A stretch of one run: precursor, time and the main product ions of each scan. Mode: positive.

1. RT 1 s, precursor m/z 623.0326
125.995 / 5
269.937 / 5
274.934 / 3
287.946 / 4
289.946 / 8
290.927 / 4
309.949 / 3
311.948 / 3
329.951 / 4
331.952 / 13
351.960 / 8
353.955 / 4
373.960 / 5
391.977 / 4
393.970 / 23
395.972 / 5
413.976 / 15
415.973 / 15
455.984 / 17
457.983 / 7
475.994 / 21
477.989 / 34
478.987 / 5
540.005 / 100
541.005 / 12
558.018 / 33
559.032 / 4
623.031 / 81

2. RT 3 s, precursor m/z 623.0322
125.995 / 3
204.975 / 4
269.937 / 5
274.933 / 3
287.945 / 4
289.944 / 6
290.926 / 5
291.939 / 3
331.955 / 10
333.946 / 4
349.965 / 4
351.960 / 9
373.960 / 4
393.968 / 23
395.963 / 5
413.975 / 12
415.972 / 13
416.960 / 4
455.985 / 18
457.984 / 5
475.993 / 23
476.997 / 4
477.989 / 36
478.986 / 4
540.004 / 100
541.010 / 11
558.017 / 34
623.031 / 93

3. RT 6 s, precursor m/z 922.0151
185.049 / 2
301.088 / 8
301.139 / 65
302.143 / 19
303.150 / 4
643.953 / 3
644.004 / 5
645.006 / 3
715.984 / 3
922.012 / 100

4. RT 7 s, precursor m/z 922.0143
301.143 / 44
302.094 / 4
302.144 / 5
307.219 / 2
421.235 / 2
433.974 / 3
644.011 / 2
677.969 / 2
789.987 / 3
790.012 / 4
922.010 / 100

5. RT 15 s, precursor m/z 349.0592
104.112 / 18
146.993 / 5
168.947 / 5
214.004 / 36
220.963 / 5
221.015 / 100
222.017 / 7
238.980 / 4
280.031 / 4
280.093 / 25
347.199 / 4

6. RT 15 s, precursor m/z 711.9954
158.966 / 19
174.943 / 9
226.952 / 100
232.900 / 25
234.893 / 14
239.007 / 6
240.966 / 10
242.926 / 44
254.938 / 8
258.899 / 7
262.949 / 5
268.968 / 5
288.916 / 6
294.947 / 5
305.944 / 5
305.961 / 5
306.939 / 18
352.896 / 5
362.915 / 13
368.874 / 5
374.925 / 16
378.900 / 10
398.924 / 5
404.916 / 5
420.887 / 10
430.914 / 5
442.816 / 5
442.901 / 8

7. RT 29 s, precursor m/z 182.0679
96.067 / 4
97.034 / 4
109.052 / 5
110.043 / 5
112.054 / 6
114.072 / 3
120.048 / 11
124.038 / 3
126.014 / 6
126.084 / 9
137.050 / 9
138.052 / 11
140.046 / 14
143.021 / 4
148.041 / 100
165.046 / 10
166.052 / 35
167.046 / 78
168.046 / 5
182.069 / 42

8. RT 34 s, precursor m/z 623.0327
204.975 / 5
247.936 / 4
274.933 / 4
289.944 / 10
290.927 / 6
291.940 / 5
309.949 / 4
311.948 / 6
329.961 / 5
331.957 / 13
333.944 / 5
351.959 / 8
353.953 / 6
373.967 / 7
391.971 / 4
393.972 / 29
413.974 / 18
415.972 / 16
455.988 / 26
457.984 / 6
475.995 / 22
477.990 / 39
478.974 / 5
540.005 / 100
541.010 / 12
558.017 / 33
559.021 / 7
623.031 / 84

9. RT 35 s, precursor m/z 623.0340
204.976 / 4
269.940 / 5
274.929 / 4
287.949 / 5
289.942 / 10
290.930 / 6
291.940 / 5
311.945 / 4
329.963 / 6
331.956 / 12
351.957 / 8
352.946 / 5
353.958 / 6
391.976 / 4
393.969 / 24
395.965 / 6
413.977 / 14
415.973 / 17
455.990 / 22
457.985 / 6
475.995 / 24
477.990 / 41
539.890 / 4
540.006 / 100
541.011 / 15
558.016 / 34
559.021 / 4
623.033 / 90

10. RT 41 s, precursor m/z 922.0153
255.051 / 6
289.071 / 4
301.139 / 10
302.146 / 5
331.032 / 17
496.846 / 4
526.987 / 4
543.013 / 4
674.101 / 4
675.019 / 4
922.008 / 100

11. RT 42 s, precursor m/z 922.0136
274.013 / 5
301.144 / 13
309.046 / 7
331.037 / 36
347.018 / 6
357.153 / 5
438.096 / 5
490.073 / 5
576.057 / 5
633.064 / 6
789.978 / 5
922.009 / 100

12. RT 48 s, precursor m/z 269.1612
107.088 / 5
112.054 / 4
113.050 / 3
114.069 / 100
115.072 / 7
126.066 / 5
126.097 / 5
136.056 / 8
137.047 / 10
138.096 / 7
139.065 / 6
140.107 / 11
148.065 / 3
154.094 / 3
156.102 / 6
177.076 / 3
178.095 / 9
181.116 / 4
191.120 / 5
193.103 / 4
200.974 / 3
206.131 / 9
209.125 / 4
211.149 / 3
223.165 / 3
234.120 / 5
251.148 / 82
252.144 / 9

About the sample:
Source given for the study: animalia
Acquired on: maXis
Preparation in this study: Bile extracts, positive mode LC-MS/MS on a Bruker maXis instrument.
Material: bile
Method: positive mode LC-MS/MS, maXis
Title: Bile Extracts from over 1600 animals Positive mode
